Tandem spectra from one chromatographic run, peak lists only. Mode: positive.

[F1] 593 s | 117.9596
58.0650 = 100
59.0728 = 61

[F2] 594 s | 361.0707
68.9969 = 5
101.0243 = 5
189.0178 = 8
201.0188 = 21
229.0136 = 22
249.1123 = 4
257.0084 = 96
257.0368 = 8
275.0191 = 100
324.3080 = 5

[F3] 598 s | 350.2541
62.9904 = 5
87.0621 = 19
91.0208 = 12
105.0728 = 45
107.0521 = 6
109.0311 = 16
114.0176 = 5
115.0935 = 83
117.0730 = 7
133.1041 = 100
135.0834 = 24
143.0887 = 50
156.1200 = 6
171.1202 = 39

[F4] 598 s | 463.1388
131.0499 = 32
137.0240 = 6
167.0709 = 7
243.0311 = 6
257.0466 = 7
285.0421 = 100
303.0504 = 7
313.0372 = 83
371.0941 = 4
389.1052 = 35

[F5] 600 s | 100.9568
55.0540 = 5
58.0285 = 9
59.0602 = 100
60.0442 = 29

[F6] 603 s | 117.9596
58.0649 = 100
59.0727 = 59

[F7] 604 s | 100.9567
58.0285 = 6
59.0319 = 5
59.0602 = 100
60.0442 = 35

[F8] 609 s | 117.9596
58.0649 = 100
59.0727 = 62

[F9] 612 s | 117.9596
58.0653 = 100
59.0732 = 60

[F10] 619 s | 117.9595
58.0649 = 100
59.0727 = 61

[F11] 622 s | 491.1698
129.0707 = 4
131.0487 = 14
157.0646 = 4
175.0748 = 4
203.0487 = 5
203.0702 = 100
219.0654 = 27
235.0974 = 5
257.0801 = 9
299.0193 = 38
313.0346 = 19
331.0455 = 41
355.0816 = 19

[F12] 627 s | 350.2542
75.0259 = 6
87.0622 = 28
91.0205 = 15
105.0728 = 48
107.0523 = 8
109.0315 = 16
115.0936 = 100
117.0732 = 8
133.1041 = 97
135.0837 = 21
143.0887 = 39
171.1200 = 39
176.0493 = 5

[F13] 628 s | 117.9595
58.0649 = 100
59.0727 = 60

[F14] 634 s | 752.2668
88.1195 = 6
127.9710 = 10
135.0433 = 11
145.0488 = 10
207.9434 = 26
223.9386 = 15
356.0932 = 12
356.1414 = 61
365.9728 = 12
373.1443 = 100
375.2502 = 24
399.1613 = 36
414.1503 = 25
415.1520 = 20
427.1562 = 40
488.1819 = 21
537.3021 = 22
625.8169 = 13

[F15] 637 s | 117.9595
58.0649 = 100
59.0727 = 60

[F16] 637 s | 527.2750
165.0186 = 26
183.0290 = 34
269.0810 = 100
291.1596 = 30

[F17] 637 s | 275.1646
69.0701 = 10
107.0497 = 4
151.0399 = 100
161.0970 = 5
165.0558 = 11

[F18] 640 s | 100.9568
58.0287 = 8
59.0602 = 100
60.0442 = 26
70.0368 = 4

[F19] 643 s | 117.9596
58.0649 = 100
59.0728 = 61

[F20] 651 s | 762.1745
137.0592 = 33
154.0858 = 9
269.0804 = 6
343.1890 = 10
501.0625 = 4
526.0712 = 4
529.0568 = 26
544.0805 = 100
689.1076 = 5

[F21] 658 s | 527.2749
165.0183 = 12
183.0287 = 16
269.0807 = 100

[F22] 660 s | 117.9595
58.0649 = 100
59.0727 = 63

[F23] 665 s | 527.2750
133.0605 = 5
165.0182 = 24
183.0287 = 33
269.0807 = 100
291.1591 = 24

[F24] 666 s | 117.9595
58.0649 = 100
59.0727 = 61

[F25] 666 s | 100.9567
58.0286 = 6
59.0601 = 100
60.0441 = 30

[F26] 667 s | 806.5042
149.0597 = 9
164.0710 = 5
173.0590 = 4
245.2269 = 6
273.1494 = 13
290.1764 = 35
308.1852 = 6
337.2745 = 33
364.2119 = 28
382.2235 = 8
570.0163 = 5
644.4532 = 100
648.1462 = 6
684.6373 = 5

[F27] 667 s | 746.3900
93.0713 = 8
109.1027 = 10
121.1030 = 8
131.0517 = 14
137.0626 = 93
154.0882 = 7
165.0218 = 25
167.0376 = 20
183.0330 = 51
191.0379 = 12
217.0538 = 13
219.0704 = 13
231.0708 = 28
233.0856 = 9
269.0873 = 60
300.1514 = 6
343.1982 = 100
447.2644 = 12

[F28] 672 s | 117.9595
58.0649 = 100
59.0728 = 62

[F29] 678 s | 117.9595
58.0649 = 100
59.0727 = 64

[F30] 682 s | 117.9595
58.0649 = 100
59.0728 = 60

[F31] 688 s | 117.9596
58.0650 = 100
59.0728 = 62

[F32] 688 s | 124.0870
83.0608 = 26
96.0446 = 10
124.0876 = 100

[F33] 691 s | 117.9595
58.0650 = 100
59.0728 = 62

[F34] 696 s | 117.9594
58.0650 = 100
59.0728 = 62
95.0489 = 4

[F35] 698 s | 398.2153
81.0183 = 100
94.0261 = 29
108.0421 = 6
115.9639 = 11
122.0572 = 9
136.0735 = 12
150.0887 = 21
164.1044 = 5
192.0997 = 9
194.1156 = 41
210.1107 = 11
236.1263 = 8
343.2184 = 5

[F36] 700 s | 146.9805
64.9271 = 100
79.0541 = 5
105.9537 = 12
123.9643 = 7

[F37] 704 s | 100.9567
58.0289 = 7
59.0322 = 5
59.0606 = 100
60.0446 = 36

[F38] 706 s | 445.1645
131.0864 = 13
141.0705 = 5
141.9771 = 4
144.0586 = 5
146.9682 = 4
159.0813 = 12
163.0115 = 4
169.0653 = 6
184.9039 = 5
187.0768 = 100
239.0320 = 4
244.8665 = 4
257.0460 = 9
408.0540 = 5

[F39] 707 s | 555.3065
165.0182 = 26
183.0287 = 30
269.0809 = 100
319.1909 = 19

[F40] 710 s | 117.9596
58.0649 = 100
59.0727 = 61

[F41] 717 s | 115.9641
58.0653 = 100
59.0732 = 61

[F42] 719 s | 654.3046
475.2128 = 16
476.2243 = 7
493.2240 = 100
535.2394 = 8
553.2477 = 29
561.2506 = 11
577.2842 = 11
579.2579 = 11
595.2926 = 15
621.2692 = 15
622.2763 = 8
623.2850 = 6
654.3025 = 33

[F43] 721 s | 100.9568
58.0287 = 4
59.0602 = 100
60.0442 = 24

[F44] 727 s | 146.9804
64.9274 = 100
79.0545 = 5
105.9543 = 12
123.9650 = 7

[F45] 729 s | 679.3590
104.0703 = 100
130.0497 = 5
183.0293 = 5
187.1076 = 6
216.0871 = 63
233.1137 = 42
269.0818 = 9
343.1911 = 5

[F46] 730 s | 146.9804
64.9270 = 100
79.0540 = 5
105.0696 = 7
105.9536 = 13
123.9642 = 7

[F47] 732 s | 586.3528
121.0646 = 20
122.0681 = 7
165.0184 = 21
166.0212 = 8
167.0336 = 6
183.0287 = 27
184.0322 = 16
185.0339 = 4
191.0344 = 5
269.0807 = 22
270.0846 = 32
271.0875 = 20
345.2056 = 40
346.2090 = 100
347.2117 = 78
451.2747 = 9

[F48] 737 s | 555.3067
133.0608 = 4
165.0185 = 25
183.0290 = 34
269.0810 = 100
319.1906 = 22

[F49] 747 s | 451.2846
165.0183 = 74
167.0338 = 10
183.0289 = 100
227.0705 = 5
269.0808 = 43
347.2203 = 6

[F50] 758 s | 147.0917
64.9270 = 100
105.9536 = 12
123.9642 = 6
147.0917 = 10

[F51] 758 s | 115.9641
58.0649 = 100
59.0727 = 59

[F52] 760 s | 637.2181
200.9695 = 29
205.0004 = 13
208.9958 = 16
232.9960 = 11
235.0115 = 21
243.0166 = 12
257.0322 = 12
264.9312 = 16
272.9581 = 23
282.9424 = 16
300.9527 = 40
314.9681 = 83
337.2736 = 65
338.9675 = 29
356.9782 = 22
374.9888 = 100
411.2038 = 18
412.2121 = 35

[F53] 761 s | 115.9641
58.0649 = 100
59.0727 = 61

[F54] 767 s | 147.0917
64.9270 = 100
105.9536 = 13
123.9642 = 6
147.0917 = 10

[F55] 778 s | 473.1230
83.0487 = 16
312.9979 = 100
331.0081 = 60
417.0612 = 51
435.0723 = 5

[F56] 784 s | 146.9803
64.9270 = 100
105.9535 = 12
123.9641 = 7

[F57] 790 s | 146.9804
64.9270 = 100
105.9536 = 8
123.9641 = 11

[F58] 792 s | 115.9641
54.1660 = 4
62.1876 = 4
76.7756 = 4
91.0539 = 100
96.4543 = 5

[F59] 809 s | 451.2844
165.0182 = 75
167.0338 = 10
183.0288 = 100
227.0701 = 5
269.0809 = 42
347.2216 = 7

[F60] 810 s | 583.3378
89.0596 = 8
133.0609 = 4
165.0184 = 25
167.0340 = 5
183.0289 = 34
269.0811 = 100
347.2217 = 21

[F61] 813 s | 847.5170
243.0832 = 8
335.2608 = 6
351.2133 = 17
487.8250 = 4
519.2932 = 58
569.2936 = 91
685.4622 = 5
777.4377 = 5
847.5179 = 100

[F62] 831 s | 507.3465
165.0183 = 77
166.0218 = 24
167.0340 = 20
168.0372 = 6
183.0289 = 100
184.0323 = 34
195.0029 = 9
227.0706 = 4
269.0811 = 63
270.0847 = 56
404.2881 = 10

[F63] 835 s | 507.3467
165.0182 = 60
167.0338 = 18
183.0287 = 100
227.0703 = 5
269.0808 = 80
403.2842 = 8

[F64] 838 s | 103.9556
58.0650 = 39
60.0806 = 50
62.9288 = 100
63.0103 = 7

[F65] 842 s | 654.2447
166.9847 = 7
200.9689 = 22
205.0004 = 10
208.9954 = 13
232.9955 = 8
235.0111 = 14
264.9309 = 14
272.9576 = 17
282.9416 = 10
286.9731 = 7
300.9524 = 31
313.2735 = 91
314.9676 = 66
338.9674 = 32
356.9778 = 19
374.9885 = 100
387.2040 = 13
392.9991 = 7

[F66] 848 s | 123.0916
53.0385 = 2
55.0541 = 6
56.9646 = 4
65.0382 = 1
67.0415 = 5
67.0540 = 10
79.0541 = 9
80.0493 = 5
80.0574 = 6
81.0697 = 15
82.0650 = 29
93.0695 = 1
95.0492 = 2
108.0759 = 1
123.0915 = 100

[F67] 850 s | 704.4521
87.0451 = 5
89.0609 = 43
90.0643 = 9
133.0881 = 17
134.0915 = 6
135.0460 = 6
152.0730 = 100
165.0210 = 21
167.0369 = 7
183.0318 = 19
269.0856 = 72
403.2921 = 15

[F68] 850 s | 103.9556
58.0650 = 36
60.0806 = 43
62.9289 = 100

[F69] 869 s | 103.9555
58.0650 = 34
60.0806 = 58
62.9289 = 100

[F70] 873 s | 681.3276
184.0733 = 60
185.0767 = 11
269.0807 = 7
503.2437 = 36
549.2846 = 35
575.2649 = 14
593.2749 = 100
607.2906 = 7
635.2839 = 8

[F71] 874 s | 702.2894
87.0450 = 9
89.0608 = 100
133.0878 = 45
177.1133 = 6
513.1849 = 25
525.2239 = 11
571.2648 = 20
614.2466 = 17
643.2883 = 17

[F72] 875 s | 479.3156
165.0182 = 72
167.0338 = 15
183.0289 = 100
227.0712 = 6
269.0813 = 65
269.1118 = 6
375.2535 = 8

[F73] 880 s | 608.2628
420.2313 = 15
449.2354 = 4
460.2261 = 6
474.2370 = 4
475.2125 = 53
476.2208 = 9
477.2287 = 16
492.2511 = 5
502.2347 = 9
503.2436 = 100
521.2521 = 40
548.2422 = 6
549.2499 = 36

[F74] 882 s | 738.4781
91.0553 = 44
93.0710 = 91
95.0867 = 64
105.0712 = 40
107.0869 = 38
119.0871 = 28
121.1028 = 31
133.1031 = 27
135.1189 = 25
145.1033 = 24
147.1190 = 79
161.1348 = 36
171.1196 = 57
189.1302 = 29
207.1412 = 44
281.1800 = 100
335.2633 = 92
541.3977 = 38

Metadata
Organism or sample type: Piper
Acquired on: Orbitrap ID-X
Preparation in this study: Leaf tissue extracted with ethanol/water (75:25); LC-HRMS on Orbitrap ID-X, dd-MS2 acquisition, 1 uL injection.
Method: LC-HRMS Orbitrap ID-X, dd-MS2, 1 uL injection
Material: leaf
Extract: ethanol/water 75:25
Study: Piper Plants LC-HRMS Screening
